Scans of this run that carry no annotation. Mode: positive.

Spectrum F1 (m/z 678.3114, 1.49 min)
* 304.1097 -> 100
* 244.1302 -> 95
* 417.1978 -> 95
* 235.0875 -> 80
* 435.2119 -> 79
* 322.1274 -> 77
* 407.2089 -> 72
* 236.0933 -> 31
* 389.1896 -> 29
* 357.2347 -> 27
* 323.1280 -> 26
* 408.2069 -> 26
* 332.0977 -> 25
* 304.1550 -> 23
* 436.2047 -> 23
* 322.0384 -> 22
* 244.1694 -> 22
* 211.1572 -> 21
* 101.0622 -> 21
* 245.1400 -> 20
* 418.1853 -> 19
* 143.1253 -> 19

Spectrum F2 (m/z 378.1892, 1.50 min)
* 136.0771 -> 100
* 235.1227 -> 27
* 235.1743 -> 18
* 227.0627 -> 15
* 261.1211 -> 11
* 188.0693 -> 11
* 267.1119 -> 10
* 159.1019 -> 9
* 185.0674 -> 9
* 271.0524 -> 9
* 190.1079 -> 9
* 211.0845 -> 8
* 317.0962 -> 8
* 294.0759 -> 8
* 129.0965 -> 8
* 139.0440 -> 7
* 197.1038 -> 7
* 256.0813 -> 7
* 337.1058 -> 7
* 235.9231 -> 7
* 207.1503 -> 7
* 167.0736 -> 6

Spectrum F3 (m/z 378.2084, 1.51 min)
* 136.0727 -> 100
* 116.0672 -> 21
* 235.1290 -> 16
* 299.0464 -> 13
* 137.0759 -> 10
* 129.0939 -> 8
* 143.9621 -> 7
* 365.1775 -> 7
* 174.9917 -> 7
* 128.1038 -> 6
* 190.1130 -> 6
* 245.0217 -> 6
* 258.1576 -> 6
* 133.0379 -> 6
* 263.1166 -> 6
* 151.0967 -> 6
* 213.0929 -> 5
* 254.0837 -> 5
* 169.1018 -> 5
* 198.1084 -> 5
* 279.1252 -> 5
* 138.0768 -> 5

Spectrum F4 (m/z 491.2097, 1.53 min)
* 229.1657 -> 100
* 229.1478 -> 83
* 182.0489 -> 78
* 171.0798 -> 18
* 199.0640 -> 16
* 183.1608 -> 16
* 263.0658 -> 16
* 230.1514 -> 14
* 230.1701 -> 14
* 246.0605 -> 10
* 136.0519 -> 9
* 245.1247 -> 8
* 199.0901 -> 8
* 183.0502 -> 7
* 215.1261 -> 7
* 154.0538 -> 7
* 101.0198 -> 6
* 164.0397 -> 6
* 172.0825 -> 6
* 269.1011 -> 6
* 246.0350 -> 6
* 153.0773 -> 6

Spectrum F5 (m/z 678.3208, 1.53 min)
* 244.1318 -> 100
* 417.1995 -> 94
* 322.1302 -> 65
* 407.1978 -> 53
* 304.0939 -> 46
* 304.1117 -> 46
* 435.2303 -> 39
* 235.0743 -> 28
* 235.0911 -> 24
* 305.1174 -> 24
* 323.1050 -> 23
* 245.1578 -> 23
* 245.1269 -> 19
* 389.1974 -> 19
* 294.1398 -> 18
* 437.2250 -> 18
* 266.1470 -> 17
* 185.0961 -> 17
* 436.2328 -> 15
* 227.1239 -> 13
* 436.1709 -> 13
* 227.0983 -> 12

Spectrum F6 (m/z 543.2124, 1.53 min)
* 283.1004 -> 100
* 317.0824 -> 51
* 283.1449 -> 48
* 197.1290 -> 45
* 169.1286 -> 42
* 284.1040 -> 37
* 335.1384 -> 33
* 199.1055 -> 30
* 299.0684 -> 30
* 335.1011 -> 30
* 244.1208 -> 26
* 302.1803 -> 24
* 213.0874 -> 24
* 169.1724 -> 20
* 332.1526 -> 20
* 491.2371 -> 20
* 186.0726 -> 19
* 218.0770 -> 18
* 541.3356 -> 18
* 256.1334 -> 17
* 169.0295 -> 16
* 100.0741 -> 16

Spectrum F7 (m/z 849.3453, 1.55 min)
* 245.0825 -> 100
* 475.1570 -> 62
* 262.0972 -> 58
* 475.1961 -> 52
* 375.1911 -> 39
* 346.1214 -> 37
* 589.2764 -> 34
* 225.1136 -> 31
* 589.2220 -> 30
* 570.2020 -> 30
* 247.1019 -> 26
* 376.1902 -> 26
* 588.3062 -> 26
* 716.3008 -> 24
* 358.1848 -> 24
* 588.2336 -> 23
* 231.1140 -> 23
* 570.2776 -> 22
* 486.2518 -> 22
* 457.1072 -> 21
* 457.1487 -> 21
* 584.2595 -> 21

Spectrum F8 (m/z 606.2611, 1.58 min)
* 203.0999 -> 100
* 245.0742 -> 94
* 217.0845 -> 89
* 231.0971 -> 51
* 231.0852 -> 45
* 199.0790 -> 38
* 376.1293 -> 30
* 168.0561 -> 28
* 423.1965 -> 28
* 199.0559 -> 27
* 243.0986 -> 25
* 130.0521 -> 24
* 154.0578 -> 23
* 140.0632 -> 22
* 358.1767 -> 22
* 376.1837 -> 22
* 168.0803 -> 19
* 102.0335 -> 19
* 160.0602 -> 19
* 262.1380 -> 19
* 247.0947 -> 19
* 229.0591 -> 18

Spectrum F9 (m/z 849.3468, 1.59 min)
* 245.0779 -> 100
* 588.2395 -> 81
* 475.1737 -> 75
* 262.1103 -> 73
* 588.2742 -> 64
* 346.1218 -> 51
* 849.3459 -> 48
* 560.2597 -> 39
* 242.1485 -> 38
* 653.2418 -> 35
* 262.0804 -> 33
* 457.1551 -> 33
* 358.1608 -> 33
* 375.1790 -> 32
* 476.1672 -> 32
* 231.0991 -> 31
* 375.1925 -> 30
* 570.2451 -> 30
* 212.1095 -> 29
* 358.1236 -> 28
* 542.2445 -> 24
* 243.1446 -> 24

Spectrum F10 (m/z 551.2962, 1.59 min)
* 110.0708 -> 100
* 266.1267 -> 86
* 436.2282 -> 53
* 299.1736 -> 47
* 323.1487 -> 44
* 551.2968 -> 42
* 408.2427 -> 37
* 155.0978 -> 31
* 186.0882 -> 24
* 249.1042 -> 24
* 271.1805 -> 23
* 306.1332 -> 22
* 116.0723 -> 22
* 300.1789 -> 22
* 437.2196 -> 20
* 288.1155 -> 19
* 437.2422 -> 19
* 156.0897 -> 18
* 409.2296 -> 18
* 305.1307 -> 17
* 213.0855 -> 17
* 250.1077 -> 17

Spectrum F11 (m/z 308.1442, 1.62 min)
* 240.1323 -> 100
* 129.1010 -> 37
* 209.1011 -> 34
* 222.1211 -> 31
* 171.0878 -> 29
* 227.1029 -> 21
* 286.1421 -> 19
* 189.0743 -> 18
* 195.1145 -> 18
* 207.0961 -> 17
* 181.0982 -> 15
* 161.0736 -> 14
* 205.1108 -> 14
* 268.1070 -> 14
* 251.1043 -> 14
* 284.1371 -> 13
* 166.0607 -> 13
* 109.8732 -> 13
* 257.2055 -> 13
* 143.9960 -> 13
* 111.0833 -> 13
* 230.1437 -> 12

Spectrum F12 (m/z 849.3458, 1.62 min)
* 475.1484 -> 100
* 245.0905 -> 90
* 588.2275 -> 83
* 475.1962 -> 69
* 262.1008 -> 62
* 346.1147 -> 60
* 375.1815 -> 46
* 358.1444 -> 43
* 242.1622 -> 41
* 560.3022 -> 37
* 716.2690 -> 37
* 457.1330 -> 35
* 225.1066 -> 34
* 570.2858 -> 34
* 698.3597 -> 32
* 231.1237 -> 31
* 457.1692 -> 31
* 231.0922 -> 30
* 589.1999 -> 29
* 589.3500 -> 28
* 698.2852 -> 28
* 274.1352 -> 26

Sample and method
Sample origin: Vibrio mediterranei and Vibrio coralliilyticus
Acquired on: maXis
Study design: Oculina patagonica corals and the pathogens Vibrio mediterranei and Vibrio coralliilyticus were studied alone and together, in petri-dish cultures and in coral experiments at 20 and 28 °C. Corals were uninfected, infected, or exposed to vibrios enclosed in dialysis membranes. The aim was to see how Vibrio competition changes coral metabolomes.
Treatment: coculture
Material: bacterial culture
Method: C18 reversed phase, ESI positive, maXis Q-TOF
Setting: 28 °C
Title: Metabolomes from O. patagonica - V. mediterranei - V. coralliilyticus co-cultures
